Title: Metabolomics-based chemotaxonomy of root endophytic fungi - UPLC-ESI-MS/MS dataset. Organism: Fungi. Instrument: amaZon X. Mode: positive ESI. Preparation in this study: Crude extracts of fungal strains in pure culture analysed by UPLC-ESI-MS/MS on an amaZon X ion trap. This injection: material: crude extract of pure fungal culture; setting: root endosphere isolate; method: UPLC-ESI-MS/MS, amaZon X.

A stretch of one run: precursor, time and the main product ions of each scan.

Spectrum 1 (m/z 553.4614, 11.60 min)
"m/e","I"
"285.0376","9"
"307.9904","13"
"331.8668","10"
"355.0222","11"
"374.8341","14"
"382.9279","6"
"395.9295","8"
"418.9586","100"
"419.9606","30"
"457.5216","8"
"470.8348","6"
"532.3942","7"
"536.4282","11"
"545.9912","7"

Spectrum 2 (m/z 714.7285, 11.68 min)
"m/e","I"
"310.0515","2"
"313.1507","2"
"441.0556","2"
"622.2819","3"
"623.2989","2"
"640.3465","36"
"641.3309","23"
"666.4772","3"
"694.5708","5"
"695.0797","2"
"695.4721","8"
"696.3553","100"
"696.7737","5"
"697.3167","33"

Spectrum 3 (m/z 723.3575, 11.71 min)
"m/e","I"
"313.1398","100"
"314.0919","19"
"375.0149","6"
"391.0202","5"
"392.9957","6"
"394.9671","4"
"423.0804","4"
"437.0367","4"
"640.3729","6"
"641.3093","5"
"704.3625","5"
"705.5254","11"
"706.4525","8"
"721.5660","10"

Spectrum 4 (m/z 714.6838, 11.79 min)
"m/e","I"
"301.0535","3"
"366.0025","3"
"412.9789","3"
"575.4492","3"
"623.1213","3"
"640.3377","52"
"641.3749","27"
"642.2142","4"
"680.4695","5"
"695.2653","5"
"695.5341","7"
"696.3903","100"
"697.3288","50"
"698.3904","7"

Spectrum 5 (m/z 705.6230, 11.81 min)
"m/e","I"
"313.0640","54"
"377.1364","63"
"378.1376","19"
"396.9907","17"
"404.0127","16"
"424.2412","16"
"449.0782","23"
"563.4026","100"
"564.3640","42"
"661.2850","16"
"670.0984","27"
"670.4598","22"
"686.4313","27"
"687.3685","27"

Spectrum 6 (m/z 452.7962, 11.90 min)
"m/e","I"
"170.1027","14"
"172.0904","10"
"173.2086","5"
"184.1236","12"
"187.0818","3"
"244.1769","2"
"310.1151","4"
"311.1838","8"
"312.2018","100"
"313.1513","45"
"313.3750","5"
"321.8654","5"
"424.7413","13"

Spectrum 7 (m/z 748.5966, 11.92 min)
"m/e","I"
"335.8669","17"
"466.7436","25"
"510.0112","100"
"511.0027","19"
"666.0557","19"
"667.0881","20"
"668.2086","42"
"675.2208","21"
"701.3072","22"
"704.4966","34"
"729.2709","26"
"729.5008","31"
"731.2087","37"
"732.5119","19"

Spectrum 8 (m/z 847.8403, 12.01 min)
"m/e","I"
"283.1769","16"
"433.0787","5"
"503.0445","5"
"546.9651","4"
"547.2206","7"
"591.1998","100"
"592.1716","38"
"593.2212","12"
"677.4205","4"
"759.3585","8"
"765.4182","8"
"828.3868","5"
"829.4527","9"
"830.5482","7"

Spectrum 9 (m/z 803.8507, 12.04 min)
"m/e","I"
"405.0723","3"
"458.9821","4"
"503.0977","7"
"504.0977","4"
"521.0750","6"
"547.0979","100"
"548.1385","37"
"549.1057","8"
"715.4566","8"
"716.5106","3"
"720.1504","3"
"783.4738","3"
"784.5584","5"
"785.5176","6"

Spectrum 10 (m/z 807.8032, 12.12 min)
"m/e","I"
"463.1069","4"
"507.1174","13"
"508.2156","6"
"551.1890","100"
"552.2042","39"
"553.1675","7"
"719.3270","3"
"720.4138","5"
"764.4861","3"
"771.4525","2"
"803.5474","8"
"804.6630","2"
"805.5429","7"
"805.7538","2"

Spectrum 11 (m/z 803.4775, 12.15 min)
"m/e","I"
"283.1408","100"
"284.0564","17"
"327.0597","6"
"415.0227","9"
"519.4306","6"
"545.2796","8"
"547.2041","22"
"549.2031","6"
"757.5797","11"
"783.5814","6"
"784.4119","11"
"785.4230","51"
"786.3118","22"
"787.3724","7"

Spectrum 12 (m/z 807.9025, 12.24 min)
"m/e","I"
"309.1248","98"
"377.1339","20"
"509.2723","23"
"527.1865","24"
"551.1539","100"
"552.1505","39"
"646.1858","25"
"719.3968","20"
"727.3990","22"
"763.6072","28"
"788.3762","28"
"788.6191","33"
"789.5876","43"
"791.4425","20"

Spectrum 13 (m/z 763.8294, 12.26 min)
"m/e","I"
"309.0733","58"
"377.2346","17"
"453.1496","18"
"463.0502","19"
"506.2585","19"
"507.0769","100"
"508.1688","21"
"509.2266","16"
"681.1490","15"
"703.4045","16"
"726.3756","18"
"744.4387","26"
"745.4598","16"
"746.6573","20"

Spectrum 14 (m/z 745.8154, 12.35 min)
"m/e","I"
"418.9891","9"
"419.9878","3"
"437.0348","3"
"447.0872","3"
"463.0592","100"
"464.0673","26"
"465.0463","6"
"489.0878","12"
"657.4537","10"
"725.4602","3"
"726.4635","4"
"727.3821","3"
"741.5094","7"
"743.4674","4"

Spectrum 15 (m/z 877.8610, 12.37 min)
"m/e","I"
"453.2000","40"
"595.2380","100"
"596.2698","67"
"597.2052","22"
"598.3871","11"
"621.3795","17"
"622.3965","14"
"790.4704","19"
"814.5048","10"
"858.5593","23"
"859.5201","15"
"860.4744","16"
"861.4548","11"
"875.6641","29"

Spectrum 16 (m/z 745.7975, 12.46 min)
"m/e","I"
"420.0814","6"
"449.0419","7"
"463.0776","100"
"464.0401","19"
"465.0893","10"
"489.1097","24"
"490.1301","14"
"564.3949","9"
"577.2507","5"
"657.4445","14"
"726.3856","7"
"727.3747","13"
"727.5741","8"
"729.4226","9"

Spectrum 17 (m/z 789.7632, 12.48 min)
"m/e","I"
"461.1548","25"
"463.1060","23"
"507.0426","100"
"507.2029","23"
"508.0613","23"
"531.2075","22"
"573.4122","16"
"701.3571","20"
"702.5199","28"
"715.5110","38"
"770.3468","17"
"771.4898","62"
"772.4163","25"
"773.5944","23"

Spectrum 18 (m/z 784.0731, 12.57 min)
"m/e","I"
"501.1347","91"
"502.3138","25"
"503.2186","19"
"527.1974","100"
"528.2047","35"
"599.3738","29"
"600.4746","18"
"700.2080","29"
"700.4944","39"
"701.3956","21"
"702.3029","23"
"703.1712","21"
"764.5896","28"
"765.4817","18"

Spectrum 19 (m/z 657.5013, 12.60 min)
"m/e","I"
"246.0634","58"
"329.1333","29"
"372.0346","33"
"375.0075","77"
"377.1731","26"
"393.0605","34"
"547.2709","31"
"573.0835","28"
"574.0632","30"
"574.9628","100"
"624.4882","27"
"638.2102","24"
"639.3259","70"
"641.2188","41"

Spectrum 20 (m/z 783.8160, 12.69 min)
"m/e","I"
"350.9291","14"
"475.2406","21"
"501.1718","100"
"502.1598","33"
"503.2012","35"
"526.3586","14"
"527.2784","79"
"528.1030","17"
"529.1875","29"
"599.4955","38"
"702.0325","16"
"764.3483","27"
"766.3674","17"
"781.8347","19"

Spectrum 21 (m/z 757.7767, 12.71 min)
"m/e","I"
"475.1328","35"
"501.1726","100"
"502.3291","23"
"503.2291","27"
"594.4164","13"
"599.4093","12"
"613.3874","20"
"675.1130","25"
"738.3428","13"
"738.5351","17"
"739.0724","18"
"739.4455","21"
"740.2709","14"
"741.3851","20"

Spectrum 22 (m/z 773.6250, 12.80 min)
"m/e","I"
"414.9939","10"
"433.0696","22"
"489.1919","10"
"599.4698","8"
"681.4055","100"
"682.4218","43"
"683.3674","11"
"697.4469","11"
"699.4364","32"
"700.4526","11"
"753.4474","39"
"754.4655","13"
"755.4752","49"
"756.4579","25"

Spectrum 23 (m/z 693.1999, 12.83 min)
"m/e","I"
"309.9785","49"
"377.0986","61"
"550.3610","87"
"551.3782","100"
"552.4181","58"
"553.4446","64"
"579.2291","52"
"611.0112","59"
"612.1946","68"
"650.3030","48"
"674.5410","64"
"676.4704","64"
"677.4536","51"
"691.4918","47"

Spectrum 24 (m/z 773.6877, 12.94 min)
"m/e","I"
"463.1755","30"
"489.2622","54"
"515.1971","40"
"516.2249","60"
"517.1551","23"
"681.2916","100"
"682.4396","40"
"683.3363","33"
"701.4720","23"
"729.1770","22"
"754.4432","38"
"755.3515","55"
"756.4069","50"
"757.4644","27"

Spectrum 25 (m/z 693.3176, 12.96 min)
"m/e","I"
"310.1775","45"
"377.1789","67"
"397.0224","42"
"436.9714","36"
"479.0973","37"
"519.1166","38"
"550.3685","88"
"551.3822","72"
"575.2122","48"
"625.3032","39"
"650.1158","36"
"674.5106","45"
"675.1202","42"
"691.4606","100"

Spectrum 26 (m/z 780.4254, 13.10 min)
"m/e","I"
"383.8991","10"
"596.2728","10"
"597.3163","4"
"610.3265","7"
"611.2828","4"
"636.2587","100"
"637.2861","43"
"638.3127","10"
"699.2410","3"
"760.4590","5"
"761.4459","6"
"762.4681","23"
"763.4560","8"
"778.4588","3"

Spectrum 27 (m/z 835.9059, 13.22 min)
"m/e","I"
"507.1683","15"
"508.1397","4"
"551.1431","100"
"552.1489","48"
"553.1589","11"
"747.5137","11"
"748.4474","5"
"753.3183","21"
"754.2874","7"
"755.2768","14"
"766.4888","12"
"788.4553","4"
"816.4830","5"
"833.5953","4"

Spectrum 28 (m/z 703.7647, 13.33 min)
"m/e","I"
"254.1472","4"
"367.0223","6"
"374.8533","8"
"419.0117","100"
"419.9888","18"
"447.2092","4"
"563.4766","16"
"564.4651","5"
"615.3937","7"
"621.3150","5"
"659.3459","7"
"684.2964","5"
"685.6189","5"
"687.3682","5"

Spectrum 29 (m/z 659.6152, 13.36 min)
"m/e","I"
"331.0027","18"
"348.8792","11"
"374.9800","100"
"375.9717","10"
"378.9539","8"
"402.1155","7"
"404.9723","9"
"501.1891","10"
"571.3033","17"
"611.8035","7"
"613.2720","6"
"640.3671","7"
"641.2656","11"
"642.4227","8"

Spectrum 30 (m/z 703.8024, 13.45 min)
"m/e","I"
"405.9763","42"
"409.1158","42"
"418.9852","75"
"447.0923","70"
"489.1781","58"
"563.3975","55"
"575.2864","46"
"603.2733","53"
"620.8979","50"
"626.3976","38"
"635.4440","100"
"657.3127","72"
"658.3224","57"
"684.4359","45"

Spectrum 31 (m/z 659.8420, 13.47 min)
"m/e","I"
"335.9649","54"
"343.1479","23"
"375.0234","46"
"441.2262","38"
"489.2646","56"
"505.1972","27"
"549.0784","36"
"577.2054","29"
"599.4092","46"
"613.3657","30"
"629.3811","100"
"640.5074","38"
"641.4758","72"
"642.2094","29"

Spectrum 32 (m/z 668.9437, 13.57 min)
"m/e","I"
"283.0774","78"
"285.1783","28"
"311.0621","100"
"312.0886","27"
"332.0218","24"
"374.9618","22"
"434.9589","22"
"485.0185","23"
"499.0909","27"
"521.2823","31"
"559.0243","23"
"585.1277","75"
"637.0218","26"
"651.2153","24"

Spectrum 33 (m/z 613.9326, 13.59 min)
"m/e","I"
"288.9593","43"
"296.0218","28"
"351.1158","53"
"358.8996","34"
"362.0842","44"
"386.9283","33"
"494.8656","41"
"531.1624","33"
"566.4281","32"
"581.4280","46"
"583.2406","36"
"586.4526","68"
"587.7432","41"
"596.4017","100"

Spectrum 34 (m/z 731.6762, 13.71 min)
"m/e","I"
"268.9056","12"
"350.9136","47"
"368.6936","9"
"400.0223","9"
"450.9233","20"
"475.1317","11"
"551.2648","19"
"561.2133","11"
"647.2938","11"
"649.2060","100"
"650.2278","26"
"651.2953","18"
"685.4343","10"
"715.3975","9"

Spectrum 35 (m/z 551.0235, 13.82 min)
"m/e","I"
"251.9589","9"
"270.9263","4"
"285.0848","6"
"295.0215","3"
"298.2047","100"
"299.2420","8"
"321.1775","6"
"347.0535","19"
"391.0843","11"
"392.8717","6"
"479.2356","15"
"505.2711","5"
"507.2411","7"
"533.1190","6"

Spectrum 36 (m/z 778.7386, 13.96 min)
"m/e","I"
"427.0410","50"
"481.2434","56"
"495.1482","69"
"498.0535","89"
"639.2408","61"
"674.3029","62"
"691.4117","100"
"693.8449","51"
"695.1467","64"
"699.3659","82"
"710.4596","46"
"748.5842","51"
"759.2312","90"
"760.4493","78"

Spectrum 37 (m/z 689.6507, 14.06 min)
"m/e","I"
"232.1156","53"
"350.0495","79"
"406.9593","47"
"504.1782","71"
"517.1448","57"
"519.1724","83"
"606.0533","49"
"608.4465","44"
"622.2440","76"
"644.1779","49"
"644.5320","100"
"651.3122","51"
"652.3035","63"
"671.3970","61"

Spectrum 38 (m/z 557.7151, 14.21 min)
"m/e","I"
"245.0844","31"
"260.8658","76"
"262.9325","43"
"263.1208","35"
"277.0226","77"
"278.9822","49"
"301.0217","99"
"308.9279","30"
"337.0533","72"
"476.2090","46"
"513.0836","31"
"531.3712","73"
"538.3035","100"
"543.2095","55"

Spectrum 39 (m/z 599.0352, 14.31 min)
"m/e","I"
"289.2091","39"
"319.0844","53"
"340.9304","60"
"354.9277","43"
"425.0849","77"
"520.0553","52"
"527.3656","91"
"540.3345","50"
"553.1469","72"
"563.3032","60"
"572.3978","41"
"572.7335","81"
"580.0845","44"
"581.3033","100"

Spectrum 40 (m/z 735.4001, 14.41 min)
"m/e","I"
"385.0926","35"
"386.1027","14"
"501.1820","84"
"502.1794","32"
"503.2342","7"
"518.7097","7"
"519.2122","62"
"520.1691","13"
"635.2371","6"
"653.3234","100"
"654.1196","25"
"654.3829","38"
"731.6477","9"
"732.4936","8"

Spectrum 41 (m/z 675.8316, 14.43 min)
"m/e","I"
"285.0535","17"
"350.0239","11"
"388.9172","98"
"391.9806","14"
"418.9949","65"
"541.2180","100"
"542.1101","9"
"542.2900","9"
"549.1235","11"
"555.3994","14"
"645.3613","16"
"656.3251","11"
"657.2814","45"
"658.3549","23"

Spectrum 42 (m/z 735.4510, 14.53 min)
"m/e","I"
"221.0219","12"
"366.0844","20"
"380.0203","34"
"410.9808","19"
"502.2812","17"
"520.1068","16"
"574.3818","15"
"653.2573","14"
"653.8067","14"
"654.2737","100"
"655.2079","32"
"675.3571","35"
"715.5218","13"
"733.5309","22"

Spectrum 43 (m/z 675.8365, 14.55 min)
"m/e","I"
"249.8026","38"
"260.9904","44"
"349.9397","60"
"394.0844","48"
"421.4594","41"
"449.3351","46"
"480.9300","58"
"481.1858","59"
"517.1469","50"
"541.2405","71"
"542.1716","84"
"563.2009","100"
"633.4909","42"
"674.2368","39"

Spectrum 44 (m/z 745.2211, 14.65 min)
"m/e","I"
"446.9283","2"
"607.2024","8"
"608.2883","4"
"663.3530","100"
"663.7616","5"
"664.3859","30"
"664.6745","3"
"665.0002","2"
"665.3279","12"
"665.6056","2"
"665.8400","2"
"666.6885","2"
"675.2339","7"
"676.2100","3"

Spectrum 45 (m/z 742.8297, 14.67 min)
"m/e","I"
"552.3345","1"
"607.3308","14"
"608.2885","7"
"663.3638","100"
"664.3931","8"
"678.4283","2"
"739.9932","1"

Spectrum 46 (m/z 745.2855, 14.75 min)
"m/e","I"
"317.9098","1"
"607.3121","10"
"608.1642","2"
"608.3562","3"
"609.2796","3"
"662.9221","3"
"663.3708","100"
"664.3413","42"
"665.3394","10"
"666.3926","4"
"675.3969","3"
"687.3656","1"
"736.1541","1"
"741.4669","3"

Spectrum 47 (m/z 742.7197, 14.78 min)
"m/e","I"
"607.3311","17"
"608.3091","4"
"663.3582","100"
"663.8584","2"
"664.3811","23"
"740.6684","2"

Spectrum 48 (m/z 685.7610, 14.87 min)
"m/e","I"
"358.9597","26"
"404.9356","46"
"430.0132","41"
"431.0548","30"
"449.4279","25"
"515.2034","25"
"515.3994","52"
"555.2727","28"
"617.5850","31"
"640.2509","36"
"641.2515","42"
"654.4282","31"
"666.4595","30"
"668.3852","100"

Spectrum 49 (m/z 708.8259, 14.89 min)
"m/e","I"
"428.1073","12"
"472.1468","4"
"480.2359","13"
"510.1378","3"
"510.3698","10"
"511.3797","3"
"528.3235","4"
"552.2048","4"
"607.2417","22"
"608.2766","16"
"609.2241","4"
"663.3312","100"
"664.3815","49"
"665.3165","6"

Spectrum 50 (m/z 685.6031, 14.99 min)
"m/e","I"
"383.2405","27"
"387.0530","24"
"407.1219","100"
"427.1156","20"
"433.9678","37"
"470.0222","25"
"598.2091","25"
"602.2070","44"
"603.1556","25"
"612.2720","31"
"640.2449","55"
"641.1888","53"
"648.6194","28"
"669.3680","29"

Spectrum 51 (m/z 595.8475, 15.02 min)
"m/e","I"
"240.9593","13"
"308.9283","27"
"310.2717","37"
"312.8972","34"
"367.1198","54"
"381.1787","100"
"395.0218","49"
"455.2404","52"
"460.9578","18"
"513.2096","29"
"521.4910","56"
"522.1465","40"
"538.3330","16"
"579.2096","29"

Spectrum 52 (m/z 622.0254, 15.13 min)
"m/e","I"
"227.0531","47"
"283.1665","84"
"296.0546","46"
"366.0861","38"
"373.0534","38"
"420.9907","38"
"515.2094","71"
"528.4911","43"
"539.1653","63"
"552.2716","47"
"596.2717","52"
"603.1047","100"
"605.6198","44"
"620.3542","81"

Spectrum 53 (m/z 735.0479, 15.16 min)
"m/e","I"
"236.0257","19"
"412.2407","5"
"456.1829","100"
"457.1601","28"
"457.3250","4"
"458.2618","6"
"474.1722","57"
"475.1866","15"
"478.1371","43"
"479.1727","16"
"480.1117","3"
"496.1628","20"
"497.2426","4"
"654.2961","19"

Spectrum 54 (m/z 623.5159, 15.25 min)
"m/e","I"
"322.9590","41"
"330.9286","72"
"345.0841","36"
"367.0496","100"
"367.2130","46"
"369.0531","92"
"378.1782","71"
"390.8896","33"
"438.9596","86"
"443.2094","39"
"518.3348","88"
"541.2407","59"
"621.3812","84"
"621.5533","33"

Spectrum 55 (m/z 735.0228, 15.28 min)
"m/e","I"
"236.0660","16"
"455.1467","7"
"456.2141","100"
"457.1372","23"
"474.2076","51"
"475.1974","13"
"478.1097","50"
"479.1096","12"
"496.1504","21"
"572.4559","8"
"654.2608","31"
"654.4313","7"
"655.2025","9"
"718.6786","8"

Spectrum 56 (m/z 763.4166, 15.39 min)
"m/e","I"
"413.1736","31"
"414.1341","11"
"529.2277","85"
"530.2864","30"
"531.2970","10"
"545.1702","8"
"546.2502","7"
"547.2365","66"
"548.2535","28"
"680.8342","11"
"681.3353","100"
"682.3389","58"
"683.2260","10"
"757.4841","9"

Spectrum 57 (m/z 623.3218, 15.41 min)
"m/e","I"
"270.9590","4"
"339.4132","5"
"342.9131","8"
"367.0307","11"
"367.1894","11"
"381.2718","4"
"383.1469","7"
"417.0531","4"
"421.9237","7"
"496.9610","3"
"513.0842","6"
"525.1781","5"
"552.9288","3"
"621.4577","100"

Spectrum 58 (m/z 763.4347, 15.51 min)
"m/e","I"
"268.0216","47"
"276.8658","45"
"358.0530","45"
"413.0908","49"
"508.1620","36"
"529.2269","91"
"547.2490","100"
"548.1024","85"
"578.6155","36"
"630.3674","58"
"681.9814","53"
"682.2828","79"
"704.3043","40"
"761.7406","46"

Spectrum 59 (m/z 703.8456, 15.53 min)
"m/e","I"
"498.9280","5"
"503.1780","9"
"516.3656","9"
"563.3649","100"
"564.3390","32"
"564.5732","24"
"570.4291","7"
"573.3967","5"
"577.2721","10"
"606.3040","7"
"668.2098","9"
"685.5023","14"
"686.4939","9"
"702.3439","13"

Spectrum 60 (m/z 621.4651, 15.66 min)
"m/e","I"
"223.9916","64"
"235.0406","36"
"360.0220","24"
"361.0848","49"
"382.9902","39"
"401.0220","64"
"453.1156","65"
"457.2148","51"
"458.1468","59"
"539.3346","36"
"557.2098","34"
"565.3342","33"
"603.4436","95"
"604.9282","100"

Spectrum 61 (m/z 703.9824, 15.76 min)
"m/e","I"
"257.0776","4"
"262.9477","18"
"284.9261","6"
"418.9552","65"
"419.9633","14"
"420.9597","4"
"525.1670","5"
"563.4222","11"
"569.2791","100"
"570.2803","39"
"621.0059","4"
"621.3541","16"
"623.2414","8"
"635.3646","10"

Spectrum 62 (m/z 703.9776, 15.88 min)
"m/e","I"
"263.0315","38"
"339.1272","14"
"409.0842","32"
"418.8445","26"
"419.8965","22"
"551.1160","20"
"563.4435","30"
"564.5285","27"
"569.2516","100"
"620.3698","19"
"621.6813","30"
"622.6504","17"
"623.4589","22"
"685.2722","14"

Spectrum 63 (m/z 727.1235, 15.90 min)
"m/e","I"
"260.0627","6"
"447.0393","7"
"548.2438","6"
"643.3199","17"
"647.5257","9"
"677.0533","8"
"680.7499","18"
"681.3127","100"
"682.0370","8"
"682.3883","47"
"683.2762","6"
"707.6718","9"
"725.3115","13"
"725.5313","27"

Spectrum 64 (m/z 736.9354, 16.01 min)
"m/e","I"
"236.0284","17"
"456.1963","100"
"457.1382","24"
"474.2471","54"
"475.1682","13"
"480.2140","59"
"481.1888","13"
"498.1779","15"
"538.3840","45"
"539.4709","18"
"556.3680","34"
"557.3877","16"
"558.3802","20"
"574.3593","15"

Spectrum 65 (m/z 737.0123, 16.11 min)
"m/e","I"
"236.0051","25"
"456.1702","100"
"457.1774","36"
"474.2438","61"
"475.1806","12"
"480.1856","77"
"481.1928","21"
"498.2367","20"
"499.3342","8"
"538.4010","25"
"539.4424","13"
"556.4159","14"
"574.3627","8"
"654.3243","8"

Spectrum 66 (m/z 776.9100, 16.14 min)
"m/e","I"
"463.0674","21"
"496.1378","100"
"496.2525","17"
"497.1085","28"
"506.1469","23"
"507.1571","9"
"524.1577","31"
"525.1388","10"
"596.2931","18"
"597.4107","10"
"614.4734","48"
"615.5772","15"
"758.5353","67"
"759.4988","28"

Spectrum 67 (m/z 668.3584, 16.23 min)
"m/e","I"
"375.2094","1"
"474.3030","1"
"586.3409","35"
"587.3067","100"
"588.2961","12"
"597.2457","1"

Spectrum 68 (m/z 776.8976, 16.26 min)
"m/e","I"
"463.1362","47"
"479.1623","33"
"496.2397","96"
"497.0980","32"
"524.1127","54"
"596.4191","80"
"597.4834","45"
"614.4677","64"
"659.3844","28"
"688.4453","44"
"731.4067","37"
"750.3657","28"
"758.5319","100"
"763.1469","33"

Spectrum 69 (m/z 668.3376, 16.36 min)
"m/e","I"
"213.9904","26"
"270.9587","6"
"321.0214","7"
"462.9905","11"
"497.2089","6"
"532.2723","14"
"543.0844","16"
"557.1156","11"
"582.2849","7"
"586.3162","61"
"587.3555","100"
"588.3003","13"
"599.3972","7"
"621.5541","9"

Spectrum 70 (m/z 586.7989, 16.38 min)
"m/e","I"
"305.1164","13"
"328.9905","7"
"434.2055","2"
"469.1779","17"
"474.0580","25"
"474.9638","37"
"476.1476","22"
"502.8331","4"
"503.0559","11"
"507.2711","2"
"529.7732","8"
"530.3087","100"
"531.2242","72"
"568.3032","18"

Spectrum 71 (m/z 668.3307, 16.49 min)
"m/e","I"
"388.0860","39"
"388.2745","65"
"395.0843","65"
"417.0535","40"
"441.1380","55"
"504.8430","59"
"571.4286","54"
"586.1809","60"
"586.3928","50"
"599.3968","79"
"642.3658","49"
"649.0156","65"
"666.4246","100"
"666.7706","47"

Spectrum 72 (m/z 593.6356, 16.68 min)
"m/e","I"
"263.8037","29"
"282.9594","19"
"297.9891","10"
"327.0538","63"
"366.8658","13"
"378.0840","24"
"438.8001","3"
"511.2401","22"
"558.3342","100"
"559.6777","34"
"566.5237","34"
"576.4278","25"

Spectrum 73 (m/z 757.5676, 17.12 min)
"m/e","I"
"441.2405","7"
"477.1157","6"
"501.1693","40"
"502.2168","15"
"551.4285","6"
"573.2853","6"
"574.4085","6"
"576.4209","24"
"577.4098","17"
"633.3708","18"
"671.4453","10"
"738.4885","100"
"739.4847","35"
"740.4764","20"

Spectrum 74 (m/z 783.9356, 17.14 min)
"m/e","I"
"501.1672","83"
"503.2061","9"
"527.2479","100"
"528.1624","27"
"529.3871","14"
"577.3882","18"
"599.4156","43"
"625.4103","31"
"644.7407","12"
"647.4595","11"
"671.3654","11"
"703.0820","18"
"738.6158","10"
"739.5939","14"
